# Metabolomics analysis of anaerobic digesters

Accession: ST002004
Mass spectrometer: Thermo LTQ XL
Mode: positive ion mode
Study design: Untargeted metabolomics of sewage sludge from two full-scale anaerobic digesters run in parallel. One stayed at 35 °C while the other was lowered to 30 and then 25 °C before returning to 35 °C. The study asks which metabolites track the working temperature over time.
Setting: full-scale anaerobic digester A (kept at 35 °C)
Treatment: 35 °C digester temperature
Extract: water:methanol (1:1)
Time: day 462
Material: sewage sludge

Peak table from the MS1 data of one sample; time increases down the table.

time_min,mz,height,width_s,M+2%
14.63,288.117,1.4e4,56,-
14.63,219.022,1.3e4,18,-
14.63,320.523,1.1e4,18,-
14.63,139.999,9.0e3,4,-
14.65,218.996,4.7e4,7,-
14.65,435.250,2.4e4,13,-
14.65,261.047,1.6e4,20,-
14.65,197.960,1.3e4,6,-
14.65,355.944,1.3e4,12,-
14.65,213.934,1.1e4,7,-
14.65,193.143,1.0e4,21,-
14.66,204.015,6.7e4,52,-
14.68,98.975,4.8e4,12,-
14.68,307.488,2.2e4,20,-
14.68,223.010,1.3e4,13,-
14.68,200.105,1.3e4,68,-
14.68,339.971,9.4e3,19,-
14.68,385.086,8.0e3,9,-
14.69,241.049,6.2e4,60,-
14.69,377.007,4.5e4,50,-
14.69,200.018,4.0e4,19,-
14.69,298.994,2.4e4,12,-
14.69,166.112,1.9e4,20,-
14.69,262.042,1.6e4,16,-
14.69,370.295,1.2e4,17,-
14.69,194.620,1.1e4,19,-
14.72,61.047,1.1e4,12,-
14.73,217.049,5.2e4,66,-
14.73,199.180,1.1e4,13,-
14.73,158.001,9.8e3,14,-
14.75,165.109,3.1e5,6,-
14.75,201.026,3.1e5,59,-
14.75,256.964,3.0e5,39,-
14.75,260.044,1.6e5,68,-
14.75,81.520,3.4e4,14,-
14.75,219.036,2.7e4,43,-
14.75,164.095,1.7e4,10,-
14.75,436.944,1.4e4,12,-
14.75,398.976,1.1e4,5,-
14.75,219.012,1.0e4,23,-
14.76,164.106,1.0e5,14,-
14.76,241.528,3.3e4,13,-
14.76,572.942,1.7e4,27,-
14.76,102.033,1.7e4,20,-
14.79,256.949,1.8e4,46,-
14.79,150.094,1.5e4,117,-
14.79,473.991,1.1e4,4,-
14.79,309.098,1.1e4,5,-
14.79,355.945,8.3e3,4,-
14.81,479.275,2.2e4,14,-
14.81,192.052,1.7e4,27,-
14.81,222.026,1.5e4,41,-
14.81,200.033,1.5e4,30,-
14.81,286.106,1.3e4,23,-
14.81,162.989,1.0e4,28,-
14.81,166.116,9.6e3,20,-
14.82,147.112,2.9e4,16,-
14.82,202.019,2.3e4,43,-
14.82,200.010,1.8e4,14,-
14.82,200.013,1.7e4,37,-
14.82,177.007,1.6e4,28,-
14.82,458.347,1.5e4,27,-
14.82,199.941,1.2e4,80,-
14.82,130.058,8.0e3,9,-
14.84,199.039,3.8e5,8,-
14.84,165.109,3.2e5,6,-
14.84,200.027,6.0e4,24,-
14.84,200.019,5.6e4,19,-
14.84,77.071,1.9e4,10,-
14.84,185.021,1.7e4,37,-
14.84,159.015,1.6e4,17,-
14.84,256.943,1.2e4,8,-
14.84,182.991,8.9e3,5,-
14.85,338.967,1.0e5,35,-
14.85,104.992,3.2e4,12,-
14.85,237.979,3.0e4,23,-
14.85,82.026,1.4e4,10,-
14.85,260.957,1.3e4,26,-
14.85,181.981,8.5e3,8,-
14.85,330.897,8.4e3,12,-
14.85,278.055,8.3e3,5,-
14.87,256.953,2.3e4,21,-
14.87,240.015,2.0e4,49,-
14.87,201.020,1.9e4,22,-
14.87,107.031,1.7e4,25,-
14.88,358.012,3.3e4,29,-
14.88,356.472,2.8e4,25,-
14.88,159.999,2.0e4,12,-
14.88,301.984,1.9e4,21,-
14.88,213.934,1.4e4,12,-
14.88,96.921,1.0e4,14,-
14.88,139.990,8.6e3,22,-
14.91,512.930,9.8e3,7,-
14.93,320.523,1.2e4,7,-
14.94,98.975,4.6e4,4,-
14.94,90.526,2.4e4,19,-
14.94,164.121,1.4e4,15,-
14.94,200.036,1.1e4,8,-
14.96,104.992,2.3e4,8,-
14.96,158.983,2.1e4,26,-
14.96,191.022,1.9e4,35,-
14.96,243.287,1.3e4,10,-
14.96,259.060,1.3e4,48,-
14.96,212.086,1.1e4,19,-
14.97,178.125,3.3e4,76,-
14.97,86.517,1.3e4,12,-
14.99,354.941,8.5e4,62,-
14.99,262.041,1.8e4,8,-
14.99,305.087,1.2e4,33,-
14.99,302.305,9.9e3,9,-
14.99,228.494,9.6e3,6,-
15.00,200.019,6.7e4,10,-
15.00,200.027,6.2e4,17,-
15.00,158.985,3.2e4,10,-
15.00,146.093,3.0e4,16,-
15.00,237.979,3.0e4,16,-
15.00,321.957,1.4e4,18,-
15.00,286.121,1.3e4,13,-
15.00,131.162,1.2e4,19,-
15.00,139.987,1.1e4,10,-
15.00,219.013,1.1e4,7,-
15.01,98.975,3.5e4,4,-
15.01,158.000,1.1e4,19,-
15.01,200.063,1.1e4,20,-
15.03,165.109,3.2e5,10,-
15.03,320.978,1.8e4,44,-
15.03,176.139,1.6e4,40,-
15.03,197.955,1.5e4,24,-
15.03,158.981,1.2e4,54,-
15.03,175.118,1.1e4,12,-
15.04,158.012,3.2e5,4,-
15.06,455.347,1.1e4,7,-
15.07,192.544,1.3e4,8,-
15.07,181.031,1.1e4,10,-
15.07,303.067,1.0e4,14,-
15.09,220.021,4.3e4,43,-
15.09,164.100,1.8e4,20,-
15.10,158.012,3.2e5,17,-
15.10,255.989,2.3e4,24,-
15.10,64.016,1.3e4,11,-
15.10,301.008,1.1e4,9,-
15.10,201.020,1.0e4,11,-
15.12,164.114,6.2e4,4,-
15.12,124.086,1.8e4,28,-
15.12,223.010,1.4e4,35,-
15.13,180.978,2.1e5,46,-
15.13,325.073,2.0e4,43,-
15.13,370.295,1.2e4,45,-
15.15,256.973,8.0e4,103,-
15.15,158.986,2.5e4,20,-
15.15,164.080,1.9e4,34,-
15.15,164.140,1.7e4,28,-
15.15,199.982,1.4e4,22,-
15.15,96.921,1.1e4,14,-
15.15,320.523,1.0e4,9,-
15.15,194.621,9.6e3,14,-
15.15,339.971,8.7e3,9,-
15.15,330.896,8.7e3,6,-
15.16,200.042,2.1e4,19,-
15.16,256.949,1.9e4,19,-
15.16,193.143,1.3e4,11,-
15.16,167.110,1.1e4,19,-
15.16,185.975,9.0e3,8,-
15.16,436.944,8.9e3,6,-
15.18,324.060,9.1e3,8,-
15.19,243.287,1.0e4,12,-
15.21,82.026,1.5e4,16,-
15.21,208.558,1.4e4,8,-
15.21,202.056,1.2e4,13,-
15.21,197.960,1.1e4,5,-
15.21,309.098,1.1e4,20,-
15.21,141.113,1.0e4,7,-
15.21,98.965,9.3e3,12,-
15.21,158.154,9.2e3,6,-
15.21,143.994,8.9e3,18,-
15.22,268.097,2.5e4,5,-
15.22,159.999,1.2e4,15,-
15.24,256.953,1.8e4,12,-
15.24,139.991,1.4e4,13,-
15.24,223.011,1.0e4,13,-
15.25,146.094,3.1e4,13,-
15.25,59.059,2.7e4,6,-
15.25,185.021,1.3e4,12,-
15.25,180.950,1.0e4,7,-
15.25,239.106,9.3e3,10,-
15.25,168.122,9.0e3,22,-
15.27,164.107,6.5e4,7,-
15.27,344.167,2.9e4,13,-
15.27,105.042,2.5e4,32,-
15.27,198.950,2.4e4,12,-
15.27,212.086,1.2e4,20,-
15.27,102.033,9.5e3,10,-
15.28,165.109,2.8e5,22,-
15.28,287.117,8.4e4,15,-
15.28,200.028,3.3e4,5,-
15.28,112.895,1.4e4,35,-
15.28,286.106,1.1e4,8,-
15.28,199.005,1.1e4,4,-
15.30,114.091,2.0e4,50,-
15.30,218.150,1.7e4,11,-
15.30,158.986,1.7e4,16,-
15.30,139.990,1.3e4,46,-
15.30,260.957,8.9e3,6,-
15.32,65.019,1.3e4,45,-
15.32,261.131,1.1e4,10,-
15.34,164.104,2.9e4,13,-
15.34,200.009,1.3e4,10,-
15.34,217.104,8.6e3,11,-
15.35,219.037,2.7e4,27,-
15.35,310.092,1.5e4,10,-
15.35,269.100,8.6e3,7,-
15.37,200.030,1.6e4,17,-
15.37,200.032,1.5e4,7,-
15.37,99.091,1.0e4,13,-
15.37,323.954,9.7e3,12,-
15.37,411.322,8.5e3,4,-
15.38,287.116,7.8e4,11,-
15.38,199.180,1.4e4,21,-
15.40,279.159,2.2e4,28,-
15.41,158.012,2.6e5,10,-
15.41,200.018,3.5e4,22,-
15.41,167.110,1.2e4,8,-
15.43,294.929,3.1e4,31,-
15.43,202.027,2.1e4,35,-
15.43,268.102,1.3e4,4,-
15.43,139.992,1.1e4,20,-
15.43,278.054,9.2e3,4,-
15.44,325.073,1.8e4,31,-
15.44,83.060,1.4e4,29,-
15.46,104.992,2.7e4,27,-
15.46,523.302,1.8e4,20,-
15.46,257.967,9.5e3,9,-
15.47,479.276,2.2e4,18,-
15.47,81.520,1.9e4,13,-
15.47,223.010,1.4e4,19,-
15.47,193.143,1.3e4,12,-
15.47,286.120,1.3e4,17,-
15.47,256.950,1.3e4,8,-
15.47,259.060,1.1e4,9,-
15.49,164.107,8.1e4,9,-
15.49,77.071,3.1e4,20,-
15.49,109.076,9.2e3,7,-
15.49,194.623,7.9e3,10,-
15.50,146.094,2.2e4,6,-
15.50,118.086,2.1e4,15,-
15.50,208.557,1.3e4,11,-
15.52,219.021,1.4e4,10,-
15.52,186.043,1.1e4,11,-
15.53,356.472,1.2e4,28,-
15.53,166.114,1.1e4,28,-
15.55,117.113,1.7e4,9,-
15.55,147.093,8.2e3,4,-
15.56,307.488,1.6e4,38,-
15.56,256.946,1.5e4,20,-
15.56,139.987,1.2e4,10,-
15.56,267.172,8.2e3,13,-
15.58,165.109,2.5e5,12,-
15.58,200.027,5.2e4,5,-
15.58,200.019,4.7e4,7,-
15.58,288.117,1.1e4,10,-
15.58,143.994,1.1e4,27,-
15.58,199.180,9.6e3,8,-
15.58,172.152,8.8e3,21,-
15.58,202.055,8.4e3,9,-
15.58,217.104,7.7e3,9,-
15.59,164.107,9.8e4,4,-
15.59,98.975,2.9e4,8,-
15.59,164.116,2.5e4,28,-
15.59,213.934,1.8e4,17,-
15.59,326.068,1.7e4,12,-
15.59,157.998,1.3e4,12,-
15.59,181.981,8.8e3,15,-
15.61,139.990,1.7e4,18,-
15.61,200.042,1.6e4,19,-
15.61,164.124,1.6e4,8,-
15.61,507.328,1.2e4,42,-
15.62,256.951,1.8e4,17,-
15.62,391.224,9.8e3,13,-
15.64,158.986,1.6e4,25,-
15.64,82.026,1.2e4,4,-
15.64,257.968,8.3e3,6,-
15.65,165.109,2.5e5,7,-
15.65,287.116,8.5e4,12,-
15.65,146.094,2.0e4,36,-
15.65,207.159,1.4e4,70,-
15.65,302.305,1.1e4,9,-
15.67,166.966,1.2e4,4,-
15.68,124.086,1.5e4,23,-
15.68,192.052,1.1e4,13,-
15.69,98.975,2.5e4,5,-
15.69,66.149,1.3e4,205,-
15.71,200.019,3.6e4,21,-
15.71,325.072,1.8e4,8,-
15.72,104.992,2.2e4,32,-
15.72,185.974,1.3e4,22,-
15.72,163.132,1.2e4,62,-
15.72,297.957,7.7e3,13,-
15.74,200.031,1.6e4,21,-
15.74,199.180,9.5e3,11,-
15.75,164.103,2.6e4,16,-
15.75,204.944,1.0e4,4,-
15.75,194.623,9.3e3,24,-
15.75,198.483,9.1e3,5,-
15.75,309.098,8.5e3,29,-
15.77,105.042,2.1e4,47,-
15.77,164.079,1.6e4,25,-
15.77,164.140,1.5e4,30,-
15.77,141.965,1.0e4,7,-
15.77,199.982,7.8e3,8,-
15.78,98.975,2.4e4,5,-
15.78,277.477,1.2e4,17,-
15.78,358.368,1.0e4,5,-
15.78,98.965,7.9e3,15,-
15.81,131.162,2.0e4,7,-
15.81,159.999,1.2e4,8,-
15.81,239.105,1.1e4,16,-
15.81,288.117,1.0e4,18,-
15.81,200.996,9.2e3,16,-
15.81,197.960,8.0e3,5,-
15.81,257.967,7.8e3,7,-
15.83,268.097,2.4e4,4,-
15.83,200.018,2.3e4,12,-
15.83,200.042,1.5e4,21,-
15.83,96.921,1.4e4,61,-
15.83,139.991,1.4e4,10,-
15.83,90.525,1.4e4,11,-
15.84,88.075,1.5e5,245,-
15.84,77.071,2.3e4,17,-
15.84,191.022,1.1e4,35,-
15.86,286.119,2.3e4,8,-
15.86,458.349,1.0e4,7,-
15.86,102.033,8.7e3,6,-
15.87,165.109,2.4e5,10,-
15.87,114.893,1.0e4,6,-
15.87,139.992,8.6e3,7,-
15.87,261.131,8.2e3,13,-
15.89,101.071,5.3e4,131,-
15.92,165.109,2.2e5,14,-
15.92,326.067,1.5e4,12,-
15.92,213.934,1.1e4,7,-
15.93,297.966,7.8e3,7,-
15.95,124.086,1.8e4,49,-
15.95,243.287,1.2e4,28,-
15.95,141.965,1.0e4,4,-
15.95,99.091,8.8e3,17,-
15.96,164.107,5.8e4,11,-
15.96,158.985,1.8e4,16,-
15.96,325.072,1.7e4,20,-
15.96,159.999,9.4e3,7,-
15.98,158.012,2.3e5,58,-
15.98,98.975,3.7e4,14,-
15.98,268.102,1.2e4,56,-
15.98,502.373,1.2e4,7,-
15.99,325.953,8.6e3,13,-
15.99,207.993,8.0e3,25,-
16.04,287.116,8.7e4,24,-
16.04,305.157,9.8e3,13,-
16.05,141.965,9.5e3,14,-
16.07,256.947,9.5e3,24,-
16.07,83.060,8.0e3,9,-
16.07,158.001,7.8e3,13,-
16.08,356.472,1.0e4,12,-
16.08,59.047,7.8e3,10,-
16.09,130.159,2.2e5,89,-
16.09,463.302,2.0e4,9,-
16.09,507.328,1.2e4,83,-
16.09,330.897,9.9e3,7,-
16.09,149.117,9.0e3,10,-
16.09,167.110,9.0e3,8,-
16.09,200.032,8.5e3,17,-
16.11,59.059,3.1e4,11,-
16.11,118.086,3.0e4,36,-
16.11,200.019,2.9e4,13,-
16.11,377.007,2.1e4,16,-
16.11,112.895,1.8e4,24,-
16.11,199.005,1.3e4,53,-
16.11,223.010,1.2e4,9,-
16.11,139.991,8.0e3,4,-
16.12,146.094,2.6e4,12,-
16.12,268.097,1.6e4,18,-
16.12,165.115,1.4e4,37,-
16.12,200.031,1.4e4,18,-
16.12,195.122,1.2e4,10,-
16.12,455.347,1.2e4,20,-
16.14,325.072,1.6e4,15,-
16.15,286.119,2.5e4,5,-
16.15,391.284,1.6e4,68,-
16.15,288.117,1.1e4,10,-
16.15,240.015,1.0e4,12,-
16.15,139.992,9.4e3,5,-
16.17,199.001,2.0e4,7,-
16.17,323.954,1.5e4,29,-
16.17,326.067,1.3e4,32,-
16.17,411.322,8.1e3,21,-
16.18,104.107,1.3e4,28,-
16.18,59.073,8.1e3,23,-
16.20,105.042,2.1e4,37,-
16.20,206.941,8.2e3,6,-
16.21,80.993,1.2e4,56,-
16.23,74.096,1.9e5,161,-
